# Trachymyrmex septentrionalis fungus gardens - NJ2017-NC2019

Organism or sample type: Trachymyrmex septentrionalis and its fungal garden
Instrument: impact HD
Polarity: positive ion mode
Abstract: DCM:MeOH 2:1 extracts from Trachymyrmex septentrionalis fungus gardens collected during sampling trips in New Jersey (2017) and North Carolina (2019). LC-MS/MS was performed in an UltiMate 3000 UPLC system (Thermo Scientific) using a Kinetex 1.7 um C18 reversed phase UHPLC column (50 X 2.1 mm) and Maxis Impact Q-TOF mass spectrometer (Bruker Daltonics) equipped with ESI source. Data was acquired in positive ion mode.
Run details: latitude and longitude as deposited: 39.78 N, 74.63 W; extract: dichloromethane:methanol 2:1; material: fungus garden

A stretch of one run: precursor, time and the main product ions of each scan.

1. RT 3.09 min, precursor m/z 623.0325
623.0323;100 540.0043;94 477.9862;36 558.0149;29 393.9638;22 475.9900;21 455.9836;19 413.9712;14
415.9671;13 331.9442;11 541.0068;11 351.9518;9 289.9322;8 457.9816;6 269.9244;5 333.9402;5
395.9598;4 311.9383;4 559.0170;4 290.9164;4 291.9271;4 373.9581;4 352.9352;4 353.9473;4
329.9492;4 287.9357;4 478.9874;4

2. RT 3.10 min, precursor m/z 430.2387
216.1065;100 159.0431;29 217.1083;14 81.0391;12 123.0904;11 147.0582;10 123.0553;10 428.2348;9
115.0121;8 427.2201;8 79.0229;8 93.0397;7 109.0732;7 365.1385;7 125.0724;6 201.0760;6
387.1663;6 189.0730;6 99.0137;6 285.1330;6 371.1854;6 303.1437;6 179.0878;6 169.0642;6
171.0978;6 109.0403;6 373.1576;6 145.0798;5 219.0493;5 247.0788;5 227.0326;5

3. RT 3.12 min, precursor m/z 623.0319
623.0308;100 540.0040;98 477.9857;36 558.0153;30 475.9895;21 393.9644;21 455.9836;18 413.9709;15
415.9662;12 331.9458;12 541.0058;10 351.9516;9 457.9805;7 289.9315;7 353.9471;5 290.9172;4
329.9497;4 373.9587;4 291.9265;4 287.9358;4 309.9409;4 311.9365;4

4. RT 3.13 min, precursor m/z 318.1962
300.1847;100 301.1878;21 318.1961;16 302.1907;3 199.1171;3 198.1091;3

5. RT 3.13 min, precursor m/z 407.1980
407.1975;100 405.1833;71 391.2031;23 389.1866;8 105.0409;7 109.0386;7 387.1710;6 121.0374;6
161.0709;5 251.1102;5 319.1417;5 135.0574;5 235.0811;5 315.1852;5 150.0354;5 133.0782;4
187.1272;4 201.1487;4 193.0812;4 327.1812;4 109.0725;4 193.0620;4 223.1156;4 287.1564;4
151.0519;4 249.1515;4 371.1675;3 169.0838;3 147.0906;3 159.0941;3 227.0876;3 253.1453;3
263.1078;3 137.0343;3 285.0668;3

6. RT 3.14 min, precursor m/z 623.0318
623.0311;100 540.0042;95 477.9858;36 558.0153;33 393.9641;24 455.9829;19 475.9904;19 413.9713;13
415.9670;12 541.0057;10 331.9441;10 351.9519;8 457.9798;7 289.9320;6 353.9471;5 269.9234;5
311.9365;4 349.9571;4 290.9166;4 373.9553;4 391.9670;4 329.9468;4

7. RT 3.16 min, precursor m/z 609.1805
301.0598;100 302.0610;17 607.3030;12 463.1159;10 307.1421;10 291.1446;8 365.1843;7 295.1357;7
323.1417;7 184.0508;6 189.1067;6 303.0666;5 239.0419;5 190.1067;5 351.1732;5 295.0995;5
191.0886;5 315.1786;5 337.1200;5 283.1587;5 305.1249;5 329.1575;5 349.1484;5 325.1480;5
367.1397;5 209.0978;4

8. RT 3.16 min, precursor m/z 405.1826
405.1816;100 403.1642;31 391.2002;15 389.1852;13 175.0908;13 387.1685;12 313.0578;11 201.1073;9
345.1607;9 109.0729;8 131.0623;8 209.1040;8 145.0744;8 192.0736;8 337.0561;8 305.1344;7
105.0426;7 121.0748;7 133.0778;7 149.0351;7 147.0575;7 283.1571;7 233.1011;7 349.1537;7
221.0629;6 389.1535;6 363.1735;6 285.1016;6 179.0475;6 319.1068;6 254.0786;6

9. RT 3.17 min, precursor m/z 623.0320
623.0320;100 540.0037;85 477.9865;32 558.0148;26 393.9637;19 475.9893;18 455.9833;17 413.9711;13
331.9445;12 415.9676;11 541.0068;9 351.9512;7 289.9314;6 457.9812;5 353.9469;4 329.9478;4
373.9561;4 291.9264;4

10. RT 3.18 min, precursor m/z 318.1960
300.1845;100 254.1763;40 301.1880;17 318.1978;12 229.1062;11 160.0896;8 255.1779;7 212.1261;7
198.1111;7 174.1071;6 256.1888;6 171.0601;5 225.1100;5 145.0782;4 282.1737;4 211.0936;4
186.1098;4 199.1188;4 171.0998;3 185.1121;3 159.0594;3 298.1708;3 157.0797;3 197.1115;3
316.1826;3 200.1258;3 172.0908;3 226.1449;3 302.1909;3 286.1635;3 230.1073;2 149.0740;2
201.1050;2 256.1193;2 240.1590;2 163.0542;2

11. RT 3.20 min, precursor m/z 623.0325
623.0316;100 540.0035;93 477.9858;40 558.0151;30 475.9902;22 455.9842;21 393.9644;20 331.9437;13
413.9710;12 415.9655;11 541.0075;9 351.9515;7 289.9319;7 457.9797;6 353.9491;5 373.9579;4
125.9662;4 329.9483;4 478.9870;4 395.9606;4 287.9379;4 269.9236;4 333.9391;4 290.9168;4

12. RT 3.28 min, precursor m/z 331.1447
267.1247;100 225.1111;44 187.0567;43 268.1272;19 173.0399;18 224.1030;18 225.0743;14 249.1120;13
171.0587;12 207.0998;12 197.0790;11 238.0825;11 211.0955;11 199.0582;11 209.0783;10 313.1337;9
183.0601;9 171.0951;9 213.0734;8 147.0578;8 188.0597;8 227.0889;8 173.0751;8 209.1153;8
223.0926;8 252.1015;7 197.1139;7 239.0905;7 195.0637;7 133.0767;7 185.0768;7 226.1126;6
314.2017;6 159.0964;6 155.0619;6 159.0587;6

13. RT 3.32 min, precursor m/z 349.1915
349.1884;100 265.1435;95 285.1712;92 293.1414;90 283.1577;81 225.1102;81 237.1123;80 171.0968;75
159.0934;72 119.0604;70 157.0800;69 211.0941;67 133.0769;61 121.0759;59 105.0417;59 347.1737;56
203.0871;53 173.1113;53 171.0605;53 265.1068;50 241.1422;50 107.0577;49 199.0957;48 229.1080;48
209.1163;46 155.0627;45 185.0757;44 143.0615;43 135.0563;42 189.0720;42 145.0782;41 181.0809;41
169.0780;40 195.0973;40 147.0926;39 183.0970;37

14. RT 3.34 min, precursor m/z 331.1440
187.0569;100 314.1642;82 225.1109;30 267.1252;25 159.0588;25 331.1437;24 315.1668;24 211.0952;23
183.0628;22 267.1620;15 183.0949;15 188.0581;13 157.0798;13 145.0779;12 147.0579;12 197.0778;12
269.1378;11 171.0602;11 145.0417;10 167.0636;10 161.0738;9 225.0765;9 209.1155;9 171.0965;9
199.0569;9 175.0915;9 185.0766;9 181.0821;9 133.0795;8 131.0612;8 224.1037;8 314.2001;8
223.0953;7 91.0246;7 241.1415;7 207.0987;7

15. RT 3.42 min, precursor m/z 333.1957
147.0944;100 133.0771;87 145.0794;83 269.1761;67 199.1299;66 225.1108;62 131.0600;62 267.1254;60
239.0913;60 171.0974;55 147.0578;54 159.0961;54 187.0923;53 173.1127;53 121.0746;49 119.0601;48
287.1887;48 105.0412;47 149.0737;46 155.0642;45 107.0569;43 183.0976;43 93.0408;42 253.0706;42
185.1134;40 241.1787;40 109.0731;39 169.0807;38 157.0794;37 197.1149;37 225.0751;35 165.0678;35
211.1289;34 161.0755;32 251.1656;32 163.0884;32

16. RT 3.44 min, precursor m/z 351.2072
173.1129;100 121.0754;83 233.1363;74 171.0951;74 147.0936;73 145.0779;67 159.0951;64 107.0583;61
133.0775;61 215.1256;60 119.0594;56 161.1116;55 269.1761;53 197.1144;52 147.0571;51 331.1791;51
285.1736;50 131.0608;49 157.0809;49 231.1235;48 241.1805;46 143.0622;42 135.0558;41 105.0428;41
159.0592;39 243.1609;37 187.0921;37 349.1879;37 183.0997;36 93.0405;35 173.0755;34 169.0815;33
161.0736;33 227.1633;33 163.0902;32 187.1292;32

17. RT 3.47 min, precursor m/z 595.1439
147.0212;100 287.0432;34 148.0250;11 291.0744;8 288.0468;6 119.0235;5 165.0333;3

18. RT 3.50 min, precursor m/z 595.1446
147.0212;100 287.0435;37 148.0248;10 288.0463;7 291.0768;6 119.0231;5 165.0340;3

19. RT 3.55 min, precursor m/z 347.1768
201.0732;100 227.0905;32 159.0592;31 329.1648;27 161.0385;25 213.0741;14 283.1573;13 202.0774;12
219.0854;11 187.0924;11 145.0780;10 171.0602;10 169.0803;9 265.1464;8 241.1446;7 173.0758;7
107.0578;7 185.0764;6 161.0750;6 347.1761;6 228.0931;5 163.0546;5 133.0761;5 119.0594;4
160.0632;4 330.1653;4 199.0931;4 187.0549;4 147.0568;4 145.0415;3 215.0893;3 243.1612;3
285.1735;3 109.0743;3 247.1344;3 237.1486;3

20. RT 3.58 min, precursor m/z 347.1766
201.0733;100 227.0907;34 159.0591;29 161.0387;26 329.1647;22 213.0745;16 283.1572;14 202.0767;13
145.0784;11 219.0854;11 187.0925;10 171.0600;10 173.0758;10 185.0773;8 169.0805;8 265.1451;7
107.0584;5 161.0745;5 228.0943;5 189.0719;5 188.0633;4 187.0559;4 241.1439;4 199.0927;4
215.0895;4 145.0421;4 172.0672;4 131.0603;4 143.0632;3 157.0798;3 105.0424;3 160.0620;3
163.0534;3 211.0938;3 237.1491;3 162.0411;3

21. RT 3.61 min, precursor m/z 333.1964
314.1643;100 147.0573;43 269.1784;34 145.0791;33 147.0938;30 159.0947;30 163.0905;30 315.1725;29
171.0970;26 247.1548;25 173.1123;24 105.0417;22 201.1455;22 133.0771;21 199.1303;21 211.1308;19
131.0612;19 121.0750;18 173.0755;18 333.1928;17 229.1414;17 109.0737;16 119.0592;16 95.0571;15
159.0579;15 227.1634;14 187.0931;13 157.0788;13 287.1884;13 245.1749;13 185.1129;13 161.0754;13
123.0551;12 137.0728;12 149.0743;12 331.1941;12

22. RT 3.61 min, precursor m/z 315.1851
147.0578;100 163.0908;68 161.0750;37 315.1862;36 269.1768;32 133.0775;25 145.0787;25 119.0584;23
171.0975;19 211.1317;18 143.0621;17 173.0756;17 157.0809;17 155.0643;15 148.0597;14 149.0723;14
107.0579;13 121.0770;13 145.0425;13 159.0595;13 129.0458;13 169.0805;12 199.0939;12 255.1591;12
187.0926;11 175.0925;11 183.0971;11 251.1628;11 227.1275;11 95.0563;11 109.0727;10 131.0613;10
195.0990;10 133.0402;10 211.0936;10 159.0932;10

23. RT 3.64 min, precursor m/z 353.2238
147.0936;100 289.2050;83 133.0764;77 145.0784;72 173.1113;69 135.0931;66 243.1952;65 159.0956;62
161.1112;56 247.1544;47 269.1766;46 121.0749;46 149.1098;45 109.0737;43 105.0419;42 119.0591;40
107.0586;35 271.1908;34 253.1796;34 131.0620;34 307.2161;29 261.2072;29 199.1294;27 157.0795;27
187.1281;27 137.0721;26 95.0559;25 287.1880;25 171.0958;25 351.2061;24 93.0407;24 151.0893;24
201.1452;23 241.1794;22 213.1465;22 175.0930;22

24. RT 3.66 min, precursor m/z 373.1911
373.1917;100 357.1952;7 371.1766;7 355.1834;6 267.1609;5 121.0747;5 159.0949;4 107.0578;3
353.1666;3 119.0600;3 149.1103;3 143.0623;3 209.1179;3 137.0715;3 249.1509;3 211.0954;3
135.0909;3 181.0777;3 173.1135;3 109.0354;3 105.0430;3 133.0747;2 157.0790;2 357.1587;2
171.0988;2 135.0574;2 312.1830;2 109.0743;2 183.0973;2 241.1049;2 343.1428;2 145.0768;2
169.0794;2 215.0909;2 287.1881;2 371.2448;2

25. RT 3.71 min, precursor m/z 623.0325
623.0327;100 540.0041;97 477.9870;41 558.0154;32 393.9642;24 475.9894;22 455.9850;21 413.9706;16
415.9658;16 331.9448;12 541.0059;10 351.9510;8 289.9306;7 457.9800;6 291.9272;5 373.9589;5
478.9816;5 395.9601;5 333.9397;4 290.9165;4 329.9478;4 269.9237;4 287.9349;4 411.9755;4

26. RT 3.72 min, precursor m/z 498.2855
125.9969;100 337.2436;23 355.2547;18 480.2723;11 319.2334;10 159.0952;8 462.2607;8 356.2589;7
161.1108;6 496.2711;6 353.2415;5 481.2773;5 199.1305;5 145.0780;4 133.0781;4 211.1318;4
213.1478;4 320.2364;4 227.1274;4 223.1316;3 127.9940;3 126.9979;3 225.1487;3 147.0945;3
107.9837;3 208.0477;3 243.1592;3 338.2499;3 171.0957;3 269.1747;3 187.1285;3 185.1133;3
173.1099;2 157.0774;2 335.2269;2 229.1433;2

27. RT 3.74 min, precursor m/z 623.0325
623.0320;100 540.0047;88 477.9864;33 558.0156;32 475.9899;20 393.9647;19 455.9833;17 413.9708;13
415.9674;12 331.9450;12 541.0092;9 351.9516;8 289.9325;8 353.9474;5 269.9246;5 373.9583;5
291.9262;4 478.9843;4 290.9170;4 287.9370;4 333.9406;4 329.9496;4

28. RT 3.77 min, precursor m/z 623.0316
623.0309;100 540.0037;94 477.9857;36 558.0146;33 393.9644;25 475.9892;22 455.9839;20 413.9702;14
331.9449;14 415.9666;13 541.0075;10 351.9515;9 289.9308;6 290.9166;5 457.9786;5 269.9243;5
373.9590;5 329.9496;4 317.0558;4 291.9267;4 287.9345;4 353.9471;4

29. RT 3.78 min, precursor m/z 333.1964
147.0574;100 159.0954;72 145.0785;65 185.1125;49 267.1609;49 119.0596;47 333.1950;47 171.0962;47
173.1127;43 269.1779;41 157.0805;40 229.1441;40 133.0770;39 253.1786;38 107.0577;38 131.0613;37
121.0759;37 161.0748;36 121.0395;36 225.1485;35 211.1309;35 105.0423;35 143.0615;34 107.0215;33
109.0733;33 315.1122;33 147.0946;32 199.1281;32 227.1633;32 149.0725;32 159.0580;32 161.1118;30
189.1100;30 209.1144;29 287.1881;28 241.1807;28

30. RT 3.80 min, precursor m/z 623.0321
623.0317;100 540.0048;90 477.9854;39 558.0156;31 393.9644;23 475.9886;19 455.9840;18 413.9714;14
415.9666;14 331.9442;13 541.0067;11 351.9511;8 289.9313;6 353.9465;5 457.9791;5 478.9826;5
269.9232;4 290.9157;4 291.9268;4 329.9511;4 333.9395;4 287.9354;4 125.9660;4

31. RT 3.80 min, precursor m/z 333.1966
147.0945;100 159.0954;99 173.1120;88 105.0421;84 133.0770;81 119.0593;79 121.0755;79 289.2056;76
147.0571;72 145.0780;66 161.1110;64 187.1296;61 157.0796;57 171.0977;56 267.1607;49 197.1141;47
211.0954;46 107.0577;45 175.0930;44 109.0733;42 131.0615;41 211.1308;40 95.0568;40 183.0957;38
271.1931;38 149.1091;37 143.0623;36 185.1129;36 215.1253;34 253.1831;33 269.1779;33 227.1638;32
299.1884;31 199.1305;28 169.0817;28 155.0631;26

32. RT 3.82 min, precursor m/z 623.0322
623.0318;100 540.0042;95 477.9866;35 558.0162;29 393.9647;23 475.9899;22 455.9844;18 415.9673;14
413.9714;13 331.9443;11 541.0067;10 351.9509;9 457.9774;7 289.9319;6 317.0550;5 478.9842;5
290.9174;5 373.9549;4 287.9366;4 291.9278;4 125.9665;4 269.9247;4 353.9487;4 395.9631;4
559.0183;4

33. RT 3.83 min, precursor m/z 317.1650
189.0726;100 171.0598;33 201.0728;16 147.0574;15 157.0434;13 315.1850;13 145.0781;13 215.0905;12
317.1649;11 190.0752;11 195.0984;11 209.1154;10 145.0422;10 251.1656;9 143.0620;9 269.1770;9
227.1273;9 129.0450;8 181.0820;6 155.0649;5 183.0985;5 157.0794;5 161.0754;5 211.1311;5
169.0795;5 271.1570;4 131.0613;4 172.0639;4 175.0548;4 133.0771;4 163.0915;4 237.1490;4
119.0597;4 253.1447;4 167.0658;4 213.1100;4

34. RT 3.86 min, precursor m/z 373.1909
373.1914;100 371.1764;12 357.1980;6 355.1796;5 133.0768;4 131.0613;3 171.0969;3 121.0774;3
145.0422;3 297.1771;3 195.0979;3 153.0669;3 159.0945;2 149.0726;2 93.0401;2 173.0742;2
311.1928;2 315.1878;2 356.1865;2 145.0838;2 251.1661;2 107.0570;2 227.1309;2 189.1101;2
159.0609;2 147.0964;2 371.1300;2 161.0749;2 109.0364;2 95.0564;2 187.1306;2 199.1371;2
183.0969;2 229.0565;2 229.1787;2 204.1284;1

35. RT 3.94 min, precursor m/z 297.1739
145.0781;100 195.0985;53 236.1408;44 237.1481;27 282.1490;27 297.1734;26 209.1153;23 251.1660;22
131.0613;19 181.0817;18 183.0974;18 169.0814;17 196.1048;15 157.0790;12 197.1137;11 146.0816;11
221.1169;10 133.0770;9 143.0620;9 253.1790;9 119.0592;7 155.0639;7 129.0450;7 167.0649;7
105.0419;7 182.0895;7 208.1066;7 252.1690;6 171.0960;6 238.1529;6 211.1315;5 223.1329;5
142.0538;5 107.0578;5 91.0250;5 193.0827;4

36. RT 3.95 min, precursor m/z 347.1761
217.0695;100 243.0867;24 157.0791;18 201.0734;16 177.0349;16 253.1447;15 218.0722;14 229.0708;14
329.1646;13 299.1530;11 345.1612;10 155.0644;8 143.0625;8 197.0787;6 347.1746;6 227.0923;6
161.0379;5 283.1576;4 145.0425;4 244.0900;4 281.1413;4 171.0594;4 203.0533;4 235.1328;4
107.0583;3 185.0771;3 145.0775;3 158.0837;3 147.0572;3 285.1716;3 183.0982;3 330.1655;3
219.0782;3 211.1304;3 171.0962;3 169.0813;3

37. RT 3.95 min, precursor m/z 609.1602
301.0594;100 147.0213;56 302.0630;19 277.1669;8 148.0245;6 313.1705;5 331.1801;4 165.0334;3
303.0669;3 119.0232;2

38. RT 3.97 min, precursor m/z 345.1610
217.0695;100 243.0869;21 177.0346;16 157.0796;14 253.1446;14 218.0731;14 229.0704;13 299.1522;12
345.1602;9 155.0637;8 143.0622;7 197.0786;6 235.1319;5 281.1432;5 145.0419;5 203.0880;5
203.0530;4 201.0739;3 161.0388;3 230.0737;3 254.1497;3 171.0600;3 177.0702;3 211.1309;2
271.1536;2 169.0808;2 107.0589;2 172.0671;2

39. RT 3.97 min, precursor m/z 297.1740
145.0786;100 195.0988;62 155.0634;54 236.1407;48 237.1488;29 181.0823;27 297.1748;26 209.1153;25
251.1649;23 282.1497;23 169.0805;21 131.0615;20 183.0984;19 196.1050;18 211.1309;13 167.0647;13
93.0406;11 253.1445;10 146.0813;10 157.0785;10 221.1146;9 197.1143;9 182.0878;9 143.0622;8
105.0417;8 95.0556;8 133.0771;8 197.0775;8 107.0579;8 119.0594;8 252.1700;7 133.0402;7
194.0915;7 179.0672;7 208.1087;6 156.0687;6

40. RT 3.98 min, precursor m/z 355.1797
353.1637;100 355.1801;29 337.1669;13 271.1911;7 173.1120;7 159.0938;6 147.0936;5 149.0734;5
135.0927;5 145.0767;5 133.0782;4 121.0760;4 275.1898;4 197.1133;4 131.0617;4 211.0999;4
109.0385;4 119.0613;4 313.1644;4 157.0820;4 185.0817;4 213.1475;3 169.0808;3 229.1790;3
353.2169;3 229.1372;3 209.1062;3 289.1991;3 253.1779;3 277.1668;3 161.0731;3 203.0889;3
81.0383;3 159.0624;3 175.1291;3 105.0423;3
